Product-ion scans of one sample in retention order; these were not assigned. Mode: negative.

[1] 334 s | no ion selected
302.00:0.09
322.75:0.36
343.00:0.61
359.00:0.36
376.80:0.23
398.82:0.41
402.60:0.27
419.09:0.77
428.05:0.68
432.60:0.14
447.76:0.16
463.36:0.39
531.64:0.11
540.20:1.00
551.00:0.27
661.25:0.18
676.88:0.32
805.18:0.23

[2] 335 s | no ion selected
341.00:0.64
354.90:0.32
359.31:0.56
369.18:0.20
388.50:0.16
403.60:0.12
413.00:0.56
418.82:0.42
439.50:0.32
451.93:0.88
486.17:0.92
534.88:0.24
540.56:1.00
652.00:0.18
669.54:0.28
677.60:0.12
694.24:0.14
778.71:0.06

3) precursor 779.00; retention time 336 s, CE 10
396.95:0.30
422.94:0.30
440.10:0.32
446.95:0.57
468.86:0.37
497.01:0.33
511.00:0.56
534.89:0.55
545.01:0.39
550.90:0.31
552.93:0.35
554.96:0.37
578.85:0.51
580.94:0.35
614.90:0.34
634.88:0.35
658.90:0.33
670.90:0.31
678.83:0.51
718.85:0.45
738.89:0.46
778.86:1.00

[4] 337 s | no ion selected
339.59:0.35
358.74:1.00
363.57:0.92
379.24:0.19
386.00:0.41
418.17:0.24
424.12:0.38
432.00:0.11
444.85:0.24
451.60:0.19
480.40:0.19
507.31:0.38
520.00:0.57
532.36:0.86
540.32:0.68
690.25:0.22

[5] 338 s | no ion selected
304.82:0.40
338.68:0.52
343.67:0.10
358.93:0.46
372.15:0.10
397.71:0.06
418.22:0.82
427.88:0.28
432.00:0.16
444.67:0.16
456.00:0.16
461.57:0.20
471.60:0.12
480.57:0.64
491.00:0.08
503.85:0.26
540.21:1.00
561.00:0.18
651.71:0.06

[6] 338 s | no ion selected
338.80:0.06
358.28:0.73
369.29:0.08
386.50:0.06
392.00:0.34
399.00:0.42
406.00:0.11
417.50:0.06
428.17:0.14
434.57:0.14
443.24:0.10
448.50:0.03
452.09:0.11
456.00:0.06
479.67:0.07
493.00:0.25
540.50:1.00
553.00:0.25
574.29:0.08
612.91:0.25
711.80:0.06
717.00:0.11

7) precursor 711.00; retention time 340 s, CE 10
330.99:0.39
350.99:0.37
354.98:0.36
356.90:0.28
390.96:0.33
414.96:0.33
440.89:0.30
467.00:0.53
482.94:0.28
484.95:0.28
486.90:0.37
496.90:0.31
506.90:0.42
526.90:0.40
530.87:0.31
546.89:0.55
570.90:0.54
630.87:0.43
650.92:0.30
670.89:0.29
690.91:0.59
710.86:1.00

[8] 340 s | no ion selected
314.75:0.33
320.55:0.35
340.95:0.60
359.12:1.00
362.00:0.05
379.27:0.43
385.25:0.13
399.00:0.07
408.27:0.30
415.24:0.12
422.50:0.08
427.24:0.12
444.40:0.12
456.15:0.22
479.90:0.77
511.50:0.13
532.27:0.20
540.14:0.37
578.64:0.08
778.25:0.13
805.50:0.03

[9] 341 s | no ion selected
303.17:0.58
314.08:0.34
337.83:0.39
358.86:1.00
387.36:0.13
402.00:0.24
410.71:0.24
419.00:0.24
428.00:0.21
480.42:0.24
512.29:0.24
531.42:0.42
540.29:0.71
545.40:0.16
560.00:0.21
804.50:0.05

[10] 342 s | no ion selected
302.60:1.00
319.38:0.37
334.89:0.26
356.50:0.15
404.00:0.30
409.88:0.78
426.12:0.22
429.85:0.19
451.00:0.56
455.14:0.96
470.71:0.33
491.40:0.44
525.50:0.15
540.24:0.52
557.25:0.89
584.80:0.15
598.00:0.33
604.50:0.22
647.18:0.37
672.50:0.44
778.27:0.30

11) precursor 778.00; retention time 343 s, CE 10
255.23:0.41
321.97:1.00
336.00:0.65
376.03:0.41
407.88:0.65
420.97:0.65
440.94:0.49
445.91:0.49
451.91:0.57
463.94:0.59
500.91:0.54
521.15:0.81
545.89:0.65
550.04:0.97
553.85:0.62
558.01:0.41
605.31:0.54
631.88:0.73
653.94:0.51
718.35:0.54
757.94:0.59
777.85:0.65

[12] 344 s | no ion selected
302.29:0.21
322.85:0.39
339.85:0.36
380.00:0.71
390.00:0.14
398.94:1.00
406.00:0.29
424.15:0.18
428.47:0.39
460.57:0.46
480.00:1.00
490.50:0.25
506.43:0.36
521.00:0.75
540.33:0.68
695.71:0.11

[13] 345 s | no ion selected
339.24:0.40
354.00:0.21
358.64:0.45
368.33:0.15
387.50:0.49
399.65:0.77
405.18:0.43
424.50:0.60
445.00:0.38
452.71:0.06
480.86:0.36
485.50:0.09
514.50:0.23
529.20:0.09
540.36:1.00
590.18:0.21
601.00:0.38
668.57:0.26
718.09:0.36
806.43:0.21

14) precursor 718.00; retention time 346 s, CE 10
379.00:0.17
380.96:0.24
392.00:0.22
396.92:0.20
400.96:0.23
420.10:0.24
443.88:0.30
470.06:0.18
493.97:0.20
529.86:0.22
531.95:0.19
553.94:0.25
557.92:0.16
578.01:0.22
589.80:0.21
637.85:0.26
657.88:0.20
677.88:0.19
697.97:0.24
699.91:0.23
717.92:1.00
718.21:0.35

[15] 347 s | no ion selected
305.00:0.31
314.71:0.51
326.00:0.05
342.21:0.32
354.36:0.06
358.80:0.21
378.60:0.39
406.76:0.09
412.75:0.10
418.76:0.09
427.29:0.04
445.31:0.44
470.24:0.22
507.00:0.12
511.50:0.14
532.40:0.08
540.22:1.00
578.85:0.06
642.75:0.10
789.00:0.05

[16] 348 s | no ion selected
322.60:0.38
334.64:0.10
339.50:0.12
352.57:0.21
358.85:0.44
382.00:0.56
389.40:0.12
398.60:0.50
403.57:0.21
414.29:0.12
444.20:0.08
454.93:0.46
468.19:0.69
508.77:0.46
540.30:1.00
558.00:0.19
634.60:0.12
641.50:0.04
716.82:0.19

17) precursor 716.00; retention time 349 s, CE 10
308.29:0.40
371.09:0.42
378.97:0.44
392.01:0.80
397.01:0.36
398.91:0.40
426.09:0.38
430.90:0.38
435.92:0.58
441.91:0.36
467.97:0.78
495.93:0.38
555.95:0.38
571.92:0.44
615.87:0.69
631.98:0.75
635.99:0.85
655.91:0.53
675.85:0.42
695.85:0.44
715.90:1.00
716.14:0.73

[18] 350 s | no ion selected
302.60:0.13
314.25:0.41
339.40:0.39
344.56:0.09
351.50:0.04
359.06:0.93
378.75:0.17
398.78:0.22
403.67:0.50
418.73:0.54
427.25:1.00
444.75:0.24
452.29:0.07
471.50:0.09
512.00:0.26
534.00:0.26
540.15:0.39
610.00:0.39
751.40:0.13

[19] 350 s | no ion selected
321.25:0.24
337.67:1.00
352.40:0.21
400.20:0.24
440.43:0.76
453.50:0.06
481.00:0.73
491.12:0.18
496.24:0.21
531.71:0.73
540.23:0.55
545.71:0.09
667.88:0.85
696.12:0.55

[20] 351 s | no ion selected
301.50:0.06
323.14:0.42
340.88:0.23
359.09:1.00
397.62:0.16
400.82:0.26
429.64:0.08
448.82:0.16
480.17:0.15
511.82:0.15
540.67:0.26
620.29:0.05
655.40:0.10

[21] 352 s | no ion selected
302.87:0.29
322.56:0.07
342.18:0.33
358.54:1.00
379.64:0.05
384.43:0.11
398.00:0.13
410.43:0.11
418.14:0.25
427.64:0.19
451.40:0.07
457.29:0.03
492.50:0.04
511.59:0.14
518.60:0.07
531.64:0.05
540.48:0.53
556.75:0.33
573.20:0.04
618.00:0.13
648.00:0.20
658.44:0.07

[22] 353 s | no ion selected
315.20:0.12
326.00:0.12
342.46:0.81
354.50:0.06
359.06:0.34
372.50:0.50
377.71:0.19
397.36:0.53
406.00:0.12
412.82:0.38
445.10:0.75
468.00:0.25
480.60:0.78
509.14:1.00
540.06:0.34

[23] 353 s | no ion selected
301.78:0.10
323.86:0.24
335.60:0.25
342.64:0.07
358.36:0.21
393.00:0.42
404.60:0.43
411.00:0.25
424.13:0.12
427.84:0.31
437.12:0.28
450.60:0.08
455.00:0.38
464.60:0.08
472.57:0.14
494.75:0.11
513.00:0.11
532.80:0.04
540.27:1.00
552.64:0.14
668.29:0.04
945.60:0.08

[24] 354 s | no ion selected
319.57:0.36
326.60:0.21
342.67:0.71
359.18:0.57
379.25:0.32
391.50:0.14
404.73:0.29
412.00:0.43
423.40:0.43
430.75:0.54
455.07:0.79
459.88:0.21
501.40:0.21
514.36:0.18
522.00:0.32
531.83:0.32
539.83:1.00
547.75:0.36
636.25:0.57
667.20:0.14
740.71:0.21
769.20:0.14

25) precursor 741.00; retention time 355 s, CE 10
360.97:0.31
396.94:0.25
406.89:0.41
444.95:0.24
470.96:0.85
492.84:0.25
496.85:0.34
512.89:0.36
516.90:0.32
524.89:0.49
532.97:0.32
536.89:0.60
551.03:0.26
556.90:0.45
560.93:0.28
572.86:0.28
576.95:0.41
596.83:0.32
620.87:0.53
700.79:0.36
720.85:0.60
740.88:1.00

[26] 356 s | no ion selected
314.71:0.09
321.47:0.47
335.25:0.24
339.11:0.18
343.27:0.76
359.19:0.62
367.50:0.47
378.85:0.15
399.14:1.00
418.91:0.50
452.14:0.88
465.00:0.12
480.57:0.56
511.22:0.41
522.40:0.35
529.29:0.26
541.17:0.26
557.00:0.44
577.80:0.12
630.00:0.26
668.14:0.56
719.62:0.38

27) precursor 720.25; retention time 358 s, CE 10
320.98:0.39
340.95:0.20
343.04:0.33
355.01:0.21
360.95:0.26
363.06:0.24
402.94:0.19
408.02:0.48
422.90:0.21
426.94:0.52
469.90:0.20
475.99:0.26
515.89:0.27
519.88:0.19
595.92:0.28
599.85:0.22
639.88:0.22
659.93:0.21
679.85:0.22
699.91:0.33
719.91:1.00
720.30:0.34

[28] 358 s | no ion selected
304.22:0.31
319.73:1.00
339.12:0.17
343.09:0.94
358.58:0.94
378.78:0.25
398.71:0.08
411.40:0.17
418.85:0.28
430.75:0.44
480.50:0.61
495.40:0.17
513.71:0.08
520.00:0.58
540.07:0.28
553.50:0.06
624.00:0.25
647.50:0.06
666.80:0.83
744.60:0.17
807.60:0.17

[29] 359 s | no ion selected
301.57:0.13
313.71:0.04
325.71:0.04
344.00:0.17
351.00:0.05
358.90:1.00
379.29:0.17
400.00:0.10
415.89:0.15
418.73:0.08
428.43:0.13
453.75:0.32
466.00:0.08
479.53:0.18
492.79:0.33
511.50:0.05
532.71:0.04
540.26:0.17
637.80:0.05
643.78:0.09
667.62:0.35
703.14:0.15

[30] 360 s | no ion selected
303.73:0.20
322.00:0.09
350.64:0.05
359.10:1.00
368.00:0.09
384.29:0.03
389.29:0.03
404.42:0.43
411.54:0.10
438.00:0.04
446.64:0.05
531.00:0.23
539.67:0.18
560.00:0.13
667.35:0.58
718.36:0.05

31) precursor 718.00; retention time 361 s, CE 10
332.96:0.30
340.97:0.30
371.07:0.28
380.94:0.37
402.96:0.26
414.94:0.33
427.96:0.30
452.02:0.31
467.94:0.28
482.08:0.27
489.98:0.26
493.95:0.35
509.98:0.42
533.91:0.31
553.89:0.30
557.87:0.35
587.89:0.32
593.91:0.30
657.90:0.51
677.89:0.41
697.89:0.72
717.89:1.00

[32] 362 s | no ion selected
313.25:0.23
337.44:0.32
358.87:0.45
369.50:0.04
377.73:0.20
386.67:0.22
391.25:0.09
400.53:0.24
422.12:0.24
428.15:0.05
441.13:0.12
466.50:0.18
495.15:0.25
500.27:0.20
511.68:0.31
540.00:0.20
554.50:0.02
667.82:1.00
694.24:0.08
789.00:0.13

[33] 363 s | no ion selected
313.40:0.17
321.29:0.05
344.80:0.06
359.04:0.14
378.88:0.10
383.13:0.10
387.88:0.11
401.10:0.29
405.50:0.03
414.50:0.03
422.17:0.08
428.25:0.10
434.80:0.03
451.29:0.07
463.50:0.03
468.82:0.08
521.00:0.06
539.89:0.11
549.00:0.10
559.20:0.26
667.35:1.00
716.00:0.10

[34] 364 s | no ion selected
302.76:0.32
328.00:0.20
340.00:0.20
352.40:0.18
358.88:0.45
366.60:0.15
378.50:0.10
386.91:0.60
403.75:0.18
410.36:0.25
418.38:0.25
426.00:0.10
447.00:0.38
462.00:0.25
471.85:0.12
477.40:0.15
492.64:0.12
579.43:0.25
651.75:0.18
667.62:1.00
804.71:0.15
913.91:0.20

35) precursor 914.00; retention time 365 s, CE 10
253.23:0.23
329.96:0.67
349.96:0.27
379.23:0.20
386.91:0.23
389.02:0.33
393.99:0.17
461.92:0.17
490.91:0.57
518.00:0.30
519.91:0.37
550.00:0.30
562.88:0.27
596.83:0.23
600.98:0.20
620.05:0.50
629.86:0.20
670.90:0.40
729.87:0.53
749.88:0.33
913.84:1.00
914.05:0.33

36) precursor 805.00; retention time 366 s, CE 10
298.95:1.00
342.95:0.64
404.89:0.52
414.98:0.44
417.13:0.45
420.98:0.52
428.92:0.44
456.89:0.47
498.90:0.71
516.93:0.60
518.96:0.53
536.96:0.44
544.94:0.44
578.98:0.44
580.87:0.64
614.85:0.64
640.96:0.45
656.82:0.44
744.86:0.88
784.87:0.47
804.86:0.57
805.31:0.77

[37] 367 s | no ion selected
317.20:0.08
321.10:0.13
327.00:0.03
334.76:0.06
358.36:0.25
367.67:0.04
379.70:0.23
384.00:0.02
403.42:0.07
426.50:0.39
436.00:0.13
480.12:0.05
501.00:0.19
511.67:0.08
521.88:0.05
531.50:0.03
540.60:0.13
573.00:0.19
591.57:0.08
602.88:0.05
667.64:1.00
779.71:0.05

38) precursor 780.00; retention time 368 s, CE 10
416.80:0.44
443.98:0.44
471.96:0.69
475.96:0.41
495.90:0.44
501.84:0.62
503.94:0.64
505.88:0.43
515.90:0.87
531.89:0.48
545.88:0.43
549.09:0.54
556.00:0.61
575.96:0.85
595.95:0.59
615.95:0.43
659.88:0.51
679.85:0.41
699.93:0.43
759.80:1.00
779.85:1.00
780.39:0.95

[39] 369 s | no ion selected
313.44:0.06
322.75:0.04
339.18:0.25
342.17:0.05
358.74:0.10
380.36:0.23
402.80:0.02
406.88:0.03
418.80:0.08
428.00:0.08
436.43:0.05
467.50:0.03
479.42:0.08
509.57:0.05
540.09:0.19
543.00:0.06
559.67:0.06
667.72:1.00
692.60:0.03
731.25:0.04
768.60:0.03
778.60:0.03

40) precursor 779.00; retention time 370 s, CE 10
406.98:0.30
415.00:0.42
486.91:0.47
488.95:0.44
505.04:0.36
510.94:0.36
514.98:0.39
524.85:0.33
532.88:0.37
538.88:0.39
554.91:0.51
572.99:0.31
574.97:0.60
594.88:0.36
638.87:0.62
658.93:0.76
678.89:0.53
698.86:0.33
718.92:0.34
738.86:0.82
758.92:0.39
778.85:1.00

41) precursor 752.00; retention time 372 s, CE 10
350.09:0.25
378.90:0.55
394.95:0.63
414.98:0.33
419.87:0.38
431.01:0.25
435.88:0.38
438.86:0.40
439.92:0.40
442.90:0.33
447.89:0.27
458.00:0.35
463.96:0.25
503.92:0.40
535.05:0.35
546.05:0.57
572.80:0.70
586.04:0.28
605.85:0.68
691.91:0.28
711.89:0.57
751.86:1.00

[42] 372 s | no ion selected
304.00:0.02
313.33:0.11
322.58:0.16
339.62:0.08
359.16:0.05
362.33:0.08
372.71:0.02
386.88:0.03
399.16:0.30
413.50:0.02
429.33:0.08
448.00:0.15
458.00:0.06
462.62:0.08
479.17:0.12
482.87:0.06
490.25:0.08
510.29:0.03
520.00:0.06
539.80:0.09
579.80:0.02
667.28:1.00

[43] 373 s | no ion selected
300.60:0.03
322.00:0.07
339.47:0.15
344.69:0.06
351.25:0.03
358.88:0.12
365.50:0.15
389.76:0.12
401.57:0.04
428.62:0.12
441.00:0.03
449.35:0.16
472.00:0.03
478.50:0.08
513.81:0.07
532.33:0.24
540.25:0.04
552.00:0.03
586.00:0.10
612.75:0.06
658.25:0.03
667.81:1.00

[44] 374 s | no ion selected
313.50:0.06
323.57:0.04
339.34:0.05
355.09:0.03
358.93:0.32
366.00:0.08
375.71:0.12
399.15:0.04
406.00:0.06
427.57:0.04
440.50:0.04
452.00:0.03
479.60:0.03
484.00:0.05
540.12:0.05
585.50:0.05
598.00:0.07
617.00:0.07
640.71:0.08
667.75:1.00
723.31:0.05
754.57:0.08

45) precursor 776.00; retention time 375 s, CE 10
359.96:0.33
378.96:0.46
397.92:0.33
436.00:0.33
437.91:0.39
443.89:0.70
472.75:0.46
487.95:0.39
489.92:0.74
491.89:0.39
498.95:0.35
511.91:0.87
569.97:0.39
593.90:0.52
595.86:0.67
611.96:0.50
665.86:0.35
687.80:0.39
715.89:0.83
716.39:0.33
755.80:0.43
775.90:1.00

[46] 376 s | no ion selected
302.43:0.07
313.71:0.08
339.00:0.17
352.60:0.05
359.26:0.36
370.17:0.07
374.75:0.05
379.55:0.05
388.21:0.24
403.87:0.16
413.18:0.07
418.67:0.12
446.50:0.10
455.00:0.15
464.00:0.05
504.86:0.08
511.25:0.07
523.40:0.05
531.40:0.14
540.71:0.08
667.46:1.00
688.60:0.10

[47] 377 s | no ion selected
314.24:0.08
318.50:0.03
339.67:0.23
353.40:0.03
358.71:0.38
365.18:0.06
378.09:0.09
386.80:0.19
400.89:0.29
404.00:0.03
418.00:0.03
430.22:0.06
462.00:0.02
479.00:0.04
490.50:0.02
533.00:0.07
552.80:0.02
563.00:0.08
667.78:1.00
682.85:0.03
767.00:0.08
806.60:0.03

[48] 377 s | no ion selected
300.50:0.01
313.14:0.04
324.43:0.03
342.57:0.05
358.89:0.14
388.75:0.03
403.29:0.03
418.12:0.02
430.78:0.17
446.60:0.02
451.57:0.03
468.40:0.02
480.11:0.09
485.50:0.01
532.00:0.02
540.00:0.07
552.33:0.10
565.40:0.06
667.65:1.00
725.60:0.04
745.00:0.04
805.18:0.03

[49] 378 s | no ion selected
314.33:0.13
323.09:0.12
342.75:0.03
354.28:0.15
358.79:0.15
362.82:0.03
378.00:0.05
390.00:0.03
399.58:0.03
418.86:0.11
427.06:0.07
440.17:0.03
452.00:0.06
468.50:0.01
475.10:0.05
513.67:0.05
521.18:0.03
532.00:0.04
540.88:0.08
561.67:0.05
584.60:0.02
667.58:1.00

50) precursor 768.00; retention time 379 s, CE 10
350.05:0.28
355.06:0.30
376.89:0.20
403.87:0.19
410.00:0.16
414.90:0.22
419.95:0.24
458.00:0.30
480.12:0.19
495.77:0.16
497.85:1.00
504.05:0.53
519.95:0.24
524.04:0.16
583.89:0.16
599.89:0.18
603.81:0.16
607.84:0.30
641.95:0.16
687.81:0.15
707.83:0.30
767.90:0.39

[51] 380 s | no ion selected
314.00:0.07
321.36:0.02
344.60:0.07
359.64:0.19
387.12:0.08
414.00:0.11
423.71:0.02
440.22:0.03
445.08:0.08
470.60:0.02
482.88:0.07
495.00:0.05
499.15:0.07
541.67:0.02
585.40:0.06
596.64:0.02
667.67:1.00
719.69:0.05
738.00:0.04
766.40:0.02
805.00:0.06
861.25:0.06

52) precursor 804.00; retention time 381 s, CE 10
313.05:0.24
340.99:0.40
368.10:0.34
404.01:0.26
438.85:0.42
445.90:0.36
458.87:0.46
462.99:0.38
489.89:0.32
506.15:0.68
519.96:0.46
537.87:0.44
540.07:0.28
569.87:0.24
580.05:0.60
599.86:0.82
619.90:0.40
643.87:0.32
683.91:0.36
703.91:0.46
723.80:0.42
803.87:1.00

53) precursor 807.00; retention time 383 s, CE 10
352.99:0.27
450.93:0.23
458.93:0.25
492.95:0.23
502.88:0.22
538.88:0.28
562.86:0.28
575.00:0.37
578.86:0.40
602.94:0.36
617.08:0.20
624.81:0.21
626.86:0.21
646.85:0.37
658.95:0.22
662.89:0.20
706.91:0.43
726.85:0.45
766.81:0.20
786.86:0.33
806.85:1.00
807.30:0.20

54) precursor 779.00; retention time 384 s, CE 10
430.95:0.20
442.91:0.20
466.92:0.24
474.93:0.20
508.89:0.25
510.94:0.24
514.92:0.29
524.89:0.23
526.90:0.24
530.91:0.28
554.91:0.55
570.94:0.23
574.91:0.61
594.90:0.36
610.89:0.22
614.89:0.27
678.86:0.28
698.90:0.23
718.90:0.32
738.89:0.26
758.83:0.20
778.87:1.00

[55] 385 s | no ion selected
301.14:0.04
313.36:0.04
341.86:0.06
349.13:0.05
358.95:0.12
365.60:0.01
377.18:0.02
382.56:0.03
397.62:0.02
404.64:0.06
411.75:0.01
427.88:0.01
437.20:0.01
458.00:0.02
492.75:0.03
511.43:0.02
524.00:0.03
540.00:0.02
574.00:0.03
584.00:0.02
667.67:1.00
780.00:0.02

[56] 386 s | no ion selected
314.24:0.02
323.07:0.04
341.60:0.05
358.65:0.05
369.57:0.01
393.57:0.01
402.17:0.02
422.83:0.03
426.80:0.01
440.33:0.02
455.50:0.03
475.20:0.04
484.88:0.02
496.71:0.01
513.69:0.02
539.00:0.03
557.40:0.02
560.25:0.02
584.20:0.04
667.82:1.00
703.00:0.01
753.00:0.04

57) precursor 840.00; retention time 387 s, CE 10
156.08:0.21
172.10:1.00
255.24:0.60
255.59:0.13
405.96:0.16
420.16:0.12
473.00:0.12
505.81:0.12
506.84:0.12
526.98:0.12
529.89:0.22
540.02:0.16
555.93:0.26
567.91:0.14
575.89:0.29
595.85:0.12
611.82:0.16
628.15:0.12
635.83:0.22
667.42:0.57
753.86:0.18
839.89:0.25

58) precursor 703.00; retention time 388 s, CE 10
348.99:0.16
386.90:0.13
420.94:0.14
432.91:0.17
438.92:0.22
450.96:0.14
454.90:0.13
458.99:0.26
478.93:0.20
498.93:0.20
514.96:0.13
516.91:0.16
518.97:0.24
538.91:0.17
558.88:0.22
576.92:0.14
582.90:0.13
602.88:0.27
642.93:0.20
662.89:0.30
682.92:0.30
702.87:1.00

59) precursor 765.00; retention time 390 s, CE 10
321.02:0.34
413.00:0.34
450.94:0.66
466.35:0.47
488.84:0.41
492.95:0.34
500.85:0.47
505.10:0.38
510.90:0.38
514.99:0.61
516.94:0.33
520.90:1.00
528.90:0.33
540.88:0.45
565.02:0.41
600.88:0.38
604.77:0.41
620.82:0.44
729.21:0.66
744.89:0.45
764.86:0.98
765.33:0.34

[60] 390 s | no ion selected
358.98:0.04
427.31:0.01
485.16:0.03
585.00:0.02
667.66:1.00
777.00:0.01

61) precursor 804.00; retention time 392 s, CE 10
255.26:0.17
301.13:0.55
302.17:0.26
402.95:0.40
415.95:0.24
420.00:0.20
424.10:0.20
437.93:0.19
463.92:0.35
474.22:0.29
481.97:0.22
513.90:0.30
515.88:0.29
539.90:0.28
557.99:0.26
583.94:0.20
619.91:0.51
659.95:0.20
663.91:0.20
703.85:0.20
783.84:0.29
803.85:1.00

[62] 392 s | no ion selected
313.17:0.01
321.27:0.02
667.63:1.00
778.67:0.01

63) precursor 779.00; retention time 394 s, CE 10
388.02:0.43
430.95:0.60
450.94:0.56
470.96:0.41
486.90:0.65
494.97:0.52
514.97:0.44
528.88:0.52
534.91:0.79
554.90:0.75
570.89:0.49
574.90:0.56
594.86:0.43
614.93:0.63
618.91:0.44
634.85:0.46
678.91:0.57
698.91:0.64
738.88:0.54
758.89:0.64
778.89:1.00
779.39:0.41

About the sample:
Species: Mus musculus
Instrument: ABI Sciex 5500 QTrap
Study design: Lipidomics of mouse embryonic lenses at E18.5 comparing Gpx4 knockout with wild type to test how GPX4 loss affects phospholipids and oxidized phospholipids. Four pooled lens samples per genotype were each acquired with three scan types.
Sample: time: embryonic day 18.5; method: precursor scan 255, negative mode, C18; material: embryonic eye lens; genotype: wild type; chromatography: Reversed phase; Thermo Accucore C18 (100 x 4.6mm, 2um)
Project: Deficiency in glutathione peroxidase 4 (GPX4) results in abnormal lens development and newborn cataract
